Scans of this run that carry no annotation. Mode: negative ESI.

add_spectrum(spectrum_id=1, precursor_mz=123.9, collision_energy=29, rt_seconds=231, m_z=np.array([61.7,79.6,123.8,104.8,59.8,90.7,78.4,103.9]), h=np.array([100.0,73.7,63.9,17.0,10.0,6.1,5.1,4.2]))

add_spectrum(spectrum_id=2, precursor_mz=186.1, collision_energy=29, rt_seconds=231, m_z=np.array([166.8,148.0,167.9,123.9,146.9,124.8,165.9,91.9,141.0,115.9,92.9,90.8,146.0,155.0,121.7,116.9,122.8,149.0,134.9,110.8,168.9,154.0,93.9,140.0,142.0,135.9,164.8,89.9]), h=np.array([100.0,53.2,46.3,37.6,35.9,34.4,32.2,27.3,23.5,20.8,20.6,16.7,15.6,14.9,13.8,11.6,10.9,10.2,9.7,9.0,7.6,7.2,6.5,6.3,6.2,5.8,5.3,5.3]))

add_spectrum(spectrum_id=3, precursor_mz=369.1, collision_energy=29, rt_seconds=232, m_z=np.array([178.9,143.0,160.9,113.0,118.9]), h=np.array([100.0,10.2,10.0,6.6,5.8]))

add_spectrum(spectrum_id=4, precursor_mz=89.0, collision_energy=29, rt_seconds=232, m_z=np.array([88.7,87.8]), h=np.array([100.0,21.1]))

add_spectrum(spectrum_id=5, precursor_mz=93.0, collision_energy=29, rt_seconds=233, m_z=np.array([92.7,60.9]), h=np.array([100.0,0.1]))

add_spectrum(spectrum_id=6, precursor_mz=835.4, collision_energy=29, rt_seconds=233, m_z=np.array([803.3,804.4,771.5,772.5,727.4,712.2]), h=np.array([100.0,37.6,31.8,13.1,5.3,4.8]))

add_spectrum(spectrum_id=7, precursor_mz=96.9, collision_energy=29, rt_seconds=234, m_z=np.array([96.7,52.8]), h=np.array([100.0,3.4]))

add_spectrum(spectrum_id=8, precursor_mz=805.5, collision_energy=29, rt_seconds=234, m_z=np.array([773.3,774.4,729.4,682.3,730.3]), h=np.array([100.0,38.0,14.3,6.6,6.5]))

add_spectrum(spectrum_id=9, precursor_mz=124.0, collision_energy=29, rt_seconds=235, m_z=np.array([61.8,79.6,123.8,104.9,90.6]), h=np.array([100.0,80.6,51.6,7.1,5.7]))

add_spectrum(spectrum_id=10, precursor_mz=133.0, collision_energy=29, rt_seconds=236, m_z=np.array([132.9,114.8]), h=np.array([100.0,4.8]))

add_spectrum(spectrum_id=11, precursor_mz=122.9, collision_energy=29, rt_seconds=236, m_z=np.array([122.8,59.8,77.8,58.9,104.9,90.6,103.9,61.0]), h=np.array([100.0,4.0,3.5,3.2,2.9,2.0,1.4,0.2]))

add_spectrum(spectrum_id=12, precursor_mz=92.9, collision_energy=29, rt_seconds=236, m_z=np.array([92.8,91.9]), h=np.array([100.0,13.1]))

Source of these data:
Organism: Nicotiana tabacum
Method: LC-MS negative ion mode, Thermo LTQ
Strain: White Burley
Material: leaf
Study: M-CMV infected Nicotiana tabacum
